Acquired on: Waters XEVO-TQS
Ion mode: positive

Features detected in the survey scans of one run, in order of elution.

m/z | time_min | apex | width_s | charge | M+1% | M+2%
130.932 | 2.97 | 2.2e7 | 14 | - | - | -
130.804 | 2.97 | 2.1e7 | 12 | - | - | -
130.996 | 2.97 | 1.9e7 | 14 | - | - | -
131.124 | 2.97 | 1.9e7 | 12 | - | - | -
130.740 | 2.97 | 1.8e7 | 14 | - | - | -
131.060 | 2.97 | 1.6e7 | 16 | - | - | -
130.676 | 2.97 | 1.6e7 | 14 | - | - | -
130.612 | 2.97 | 1.5e7 | 12 | - | - | -
130.548 | 2.97 | 9.1e6 | 12 | - | - | -
221.803 | 2.97 | 4.8e6 | 43 | - | - | -
98.142 | 2.97 | 3.9e6 | 33 | - | - | -
154.883 | 2.97 | 3.2e6 | 29 | - | - | -
134.262 | 2.97 | 2.6e6 | 47 | - | - | -
56.193 | 2.97 | 1.6e6 | 22 | - | - | -
155.011 | 3.01 | 4.6e6 | 18 | - | - | -
155.203 | 3.01 | 4.2e6 | 29 | - | - | -
153.858 | 3.01 | 3.4e6 | 22 | - | - | -
85.333 | 3.01 | 3.4e6 | 35 | - | - | -
293.073 | 3.01 | 3.1e6 | 51 | - | - | -
163.977 | 3.01 | 3.0e6 | 8 | - | - | -
154.755 | 3.01 | 3.0e6 | 18 | - | - | -
217.384 | 3.01 | 2.9e6 | 18 | - | - | -
152.834 | 3.01 | 2.9e6 | 31 | - | - | -
154.627 | 3.01 | 2.8e6 | 16 | - | - | -
222.891 | 3.01 | 2.5e6 | 39 | - | - | -
101.985 | 3.01 | 2.3e6 | 20 | - | - | -
223.212 | 3.01 | 2.1e6 | 39 | - | - | -
131.188 | 3.04 | 1.7e7 | 16 | - | - | -
131.252 | 3.04 | 1.5e7 | 20 | - | - | -
131.316 | 3.04 | 1.3e7 | 18 | - | - | -
168.972 | 3.04 | 3.2e6 | 8 | - | - | -
139.193 | 3.04 | 3.2e6 | 20 | - | - | -
280.523 | 3.04 | 2.9e6 | 8 | - | - | -
178.578 | 3.04 | 2.8e6 | 47 | - | - | -
133.814 | 3.04 | 2.5e6 | 110 | - | - | -
170.701 | 3.08 | 4.3e6 | 29 | - | - | -
235.571 | 3.08 | 3.3e6 | 22 | - | - | -
149.120 | 3.08 | 3.1e6 | 14 | - | - | -
233.778 | 3.08 | 3.0e6 | 59 | - | - | -
160.519 | 3.08 | 2.8e6 | 10 | - | - | -
129.843 | 3.08 | 2.3e6 | 14 | - | - | -
128.306 | 3.11 | 8.0e6 | 6 | - | - | -
128.050 | 3.11 | 7.6e6 | 6 | - | - | -
87.063 | 3.11 | 6.5e6 | 20 | - | - | -
128.370 | 3.11 | 6.5e6 | 27 | - | - | -
127.922 | 3.11 | 6.1e6 | 22 | - | - | -
127.986 | 3.11 | 5.7e6 | 18 | - | - | -
128.242 | 3.11 | 5.5e6 | 14 | - | - | -
127.858 | 3.11 | 4.9e6 | 39 | - | - | -
127.730 | 3.11 | 4.2e6 | 18 | - | - | -
127.794 | 3.11 | 4.1e6 | 27 | - | - | -
85.141 | 3.11 | 3.3e6 | 29 | - | - | -
223.788 | 3.11 | 3.2e6 | 51 | - | - | -
118.380 | 3.11 | 3.0e6 | 20 | - | - | -
154.947 | 3.11 | 2.9e6 | 35 | - | - | -
293.009 | 3.11 | 2.8e6 | 67 | - | - | -
98.270 | 3.11 | 2.7e6 | 18 | - | - | -
179.090 | 3.11 | 2.6e6 | 35 | - | - | -
199.262 | 3.11 | 2.6e6 | 45 | - | - | -
98.206 | 3.11 | 2.5e6 | 22 | - | - | -
100.576 | 3.11 | 2.2e6 | 12 | - | - | -
97.694 | 3.11 | 2.0e6 | 16 | - | - | -
199.198 | 3.11 | 2.0e6 | 18 | - | - | -
150.400 | 3.14 | 3.5e6 | 22 | - | - | -
148.735 | 3.14 | 3.1e6 | 94 | - | - | -
148.671 | 3.14 | 2.4e6 | 92 | - | - | -
195.356 | 3.14 | 2.4e6 | 18 | - | - | -
236.275 | 3.14 | 2.4e6 | 12 | - | - | -
148.607 | 3.14 | 2.3e6 | 24 | - | - | -
150.656 | 3.14 | 2.3e6 | 31 | - | - | -
234.034 | 3.14 | 2.3e6 | 10 | - | - | -
233.906 | 3.14 | 2.3e6 | 18 | - | - | -
148.799 | 3.18 | 3.4e6 | 18 | - | - | -
98.014 | 3.18 | 3.3e6 | 65 | - | - | -
149.184 | 3.18 | 2.9e6 | 90 | - | - | -
160.583 | 3.18 | 2.8e6 | 71 | - | - | -
97.758 | 3.18 | 2.7e6 | 24 | - | - | -
178.706 | 3.18 | 2.4e6 | 14 | - | - | -
178.834 | 3.18 | 2.3e6 | 12 | - | - | -
114.409 | 3.18 | 2.2e6 | 31 | - | - | -
97.886 | 3.18 | 2.1e6 | 16 | - | - | -
234.866 | 3.18 | 1.6e6 | 16 | - | - | -
125.873 | 3.21 | 6.6e6 | 22 | - | - | -
125.681 | 3.21 | 6.1e6 | 20 | - | - | -
125.616 | 3.21 | 5.0e6 | 16 | - | - | -
87.191 | 3.21 | 4.5e6 | 43 | - | - | -
85.013 | 3.21 | 3.4e6 | 31 | - | - | -
148.543 | 3.21 | 2.8e6 | 24 | - | - | -
199.326 | 3.21 | 2.7e6 | 16 | - | - | -
178.898 | 3.21 | 2.6e6 | 20 | - | - | -
293.329 | 3.21 | 2.3e6 | 47 | - | - | -
100.640 | 3.21 | 2.2e6 | 24 | - | - | -
85.398 | 3.21 | 2.0e6 | 20 | - | - | -
178.962 | 3.21 | 1.6e6 | 16 | - | - | -
154.819 | 3.25 | 3.3e6 | 22 | - | - | -
181.780 | 3.25 | 3.2e6 | 20 | - | - | -
154.691 | 3.25 | 3.1e6 | 27 | - | - | -
155.780 | 3.25 | 3.1e6 | 39 | - | - | -
170.637 | 3.25 | 3.0e6 | 92 | - | - | -
121.646 | 3.25 | 2.0e6 | 14 | - | - | -
112.232 | 3.28 | 1.4e7 | 12 | - | - | -
112.104 | 3.28 | 1.4e7 | 10 | - | - | -
112.168 | 3.28 | 1.2e7 | 10 | - | - | -
112.296 | 3.28 | 1.2e7 | 10 | - | - | -
111.911 | 3.28 | 1.2e7 | 10 | - | - | -
111.976 | 3.28 | 9.8e6 | 10 | - | - | -
111.847 | 3.28 | 9.5e6 | 12 | - | - | -
111.783 | 3.28 | 8.9e6 | 12 | - | - | -
111.399 | 3.28 | 7.9e6 | 10 | - | - | -
112.360 | 3.28 | 7.0e6 | 10 | - | - | -
111.655 | 3.28 | 6.7e6 | 10 | - | - | -
113.064 | 3.28 | 6.6e6 | 37 | - | - | -
112.872 | 3.28 | 6.2e6 | 10 | - | - | -
112.616 | 3.28 | 4.6e6 | 12 | - | - | -
177.169 | 3.28 | 3.2e6 | 73 | - | - | -
113.641 | 3.28 | 2.9e6 | 14 | - | - | -
121.838 | 3.28 | 2.6e6 | 12 | - | - | -
149.568 | 3.28 | 2.5e6 | 14 | - | - | -
199.134 | 3.28 | 2.3e6 | 49 | - | - | -
113.128 | 3.31 | 5.1e6 | 20 | - | - | -
149.952 | 3.31 | 4.2e6 | 204 | - | - | -
113.192 | 3.35 | 5.9e6 | 35 | - | - | -
126.129 | 3.35 | 5.3e6 | 24 | - | - | -
113.256 | 3.35 | 4.5e6 | 27 | - | - | -
113.384 | 3.35 | 4.0e6 | 20 | - | - | -
293.265 | 3.35 | 3.4e6 | 47 | - | - | -
220.842 | 3.35 | 2.7e6 | 57 | - | - | -
146.110 | 3.35 | 2.7e6 | 16 | - | - | -
217.064 | 3.35 | 2.5e6 | 20 | - | - | -
198.814 | 3.35 | 2.4e6 | 55 | - | - | -
134.326 | 3.35 | 2.2e6 | 16 | - | - | -
292.945 | 3.35 | 2.0e6 | 22 | - | - | -
56.129 | 3.35 | 1.9e6 | 16 | - | - | -
223.340 | 3.35 | 1.9e6 | 20 | - | - | -
235.122 | 3.35 | 1.7e6 | 12 | - | - | -
130.740 | 3.38 | 1.8e7 | 14 | - | - | -
130.676 | 3.38 | 1.8e7 | 22 | - | - | -
130.548 | 3.38 | 1.1e7 | 14 | - | - | -
110.631 | 3.38 | 7.5e6 | 37 | - | - | -
126.257 | 3.38 | 4.3e6 | 27 | - | - | -
178.578 | 3.38 | 3.0e6 | 14 | - | - | -
179.154 | 3.38 | 2.8e6 | 39 | - | - | -
138.873 | 3.38 | 2.1e6 | 16 | - | - | -
96.669 | 3.38 | 2.1e6 | 14 | - | - | -
131.060 | 3.42 | 2.1e7 | 10 | - | - | -
130.868 | 3.42 | 1.9e7 | 16 | - | - | -
130.932 | 3.42 | 1.8e7 | 14 | - | - | -
130.804 | 3.42 | 1.5e7 | 22 | - | - | -
130.612 | 3.42 | 1.0e7 | 14 | - | - | -
150.913 | 3.42 | 3.5e6 | 16 | - | - | -
177.233 | 3.42 | 3.1e6 | 98 | - | - | -
295.763 | 3.42 | 2.4e6 | 16 | - | - | -
223.148 | 3.42 | 2.3e6 | 16 | - | - | -
118.380 | 3.42 | 2.1e6 | 12 | - | - | -
239.093 | 3.42 | 2.0e6 | 37 | - | - | -
68.490 | 3.42 | 1.9e6 | 20 | - | - | -
131.124 | 3.45 | 2.1e7 | 20 | - | - | -
131.316 | 3.45 | 1.8e7 | 12 | - | - | -
131.252 | 3.45 | 1.8e7 | 10 | - | - | -
131.188 | 3.45 | 1.7e7 | 20 | - | - | -
130.996 | 3.45 | 1.5e7 | 20 | - | - | -
131.380 | 3.45 | 1.2e7 | 16 | - | - | -
131.444 | 3.45 | 8.0e6 | 18 | - | - | -
131.508 | 3.45 | 4.5e6 | 20 | - | - | -
216.680 | 3.45 | 2.7e6 | 22 | - | - | -
82.772 | 3.45 | 2.2e6 | 20 | - | - | -
227.950 | 3.45 | 1.8e6 | 29 | - | - | -
293.137 | 3.48 | 4.2e6 | 116 | - | - | -
194.395 | 3.48 | 3.4e6 | 55 | - | - | -
292.625 | 3.48 | 3.1e6 | 35 | - | - | -
176.721 | 3.48 | 2.6e6 | 29 | - | - | -
194.459 | 3.48 | 2.6e6 | 37 | - | - | -
217.320 | 3.48 | 1.9e6 | 20 | - | - | -
199.006 | 3.52 | 3.0e6 | 22 | - | - | -
221.611 | 3.52 | 2.8e6 | 16 | - | - | -
217.000 | 3.52 | 2.7e6 | 33 | - | - | -
238.964 | 3.52 | 2.3e6 | 24 | - | - | -
132.085 | 3.52 | 2.3e6 | 14 | - | - | -
296.211 | 3.52 | 2.0e6 | 27 | - | - | -
110.567 | 3.55 | 6.1e6 | 35 | - | - | -
112.744 | 3.55 | 4.8e6 | 31 | - | - | -
195.164 | 3.55 | 3.8e6 | 63 | - | - | -
98.078 | 3.55 | 3.0e6 | 41 | - | - | -
235.442 | 3.55 | 2.4e6 | 18 | - | - | -
99.487 | 3.55 | 2.3e6 | 31 | - | - | -
239.028 | 3.55 | 2.1e6 | 29 | - | - | -
157.829 | 3.55 | 1.9e6 | 20 | - | - | -
111.207 | 3.59 | 1.1e7 | 18 | - | - | -
111.143 | 3.59 | 1.1e7 | 18 | - | - | -
111.015 | 3.59 | 9.1e6 | 8 | - | - | -
112.168 | 3.59 | 9.0e6 | 8 | - | - | -
112.232 | 3.59 | 8.1e6 | 27 | - | - | -
112.040 | 3.59 | 7.8e6 | 14 | - | - | -
111.271 | 3.59 | 7.7e6 | 10 | - | - | -
112.104 | 3.59 | 7.5e6 | 14 | - | - | -
111.911 | 3.59 | 6.6e6 | 29 | - | - | -
112.296 | 3.59 | 6.4e6 | 27 | - | - | -
112.424 | 3.59 | 5.9e6 | 12 | - | - | -
111.976 | 3.59 | 5.5e6 | 27 | - | - | -
97.118 | 3.59 | 4.8e6 | 24 | - | - | -
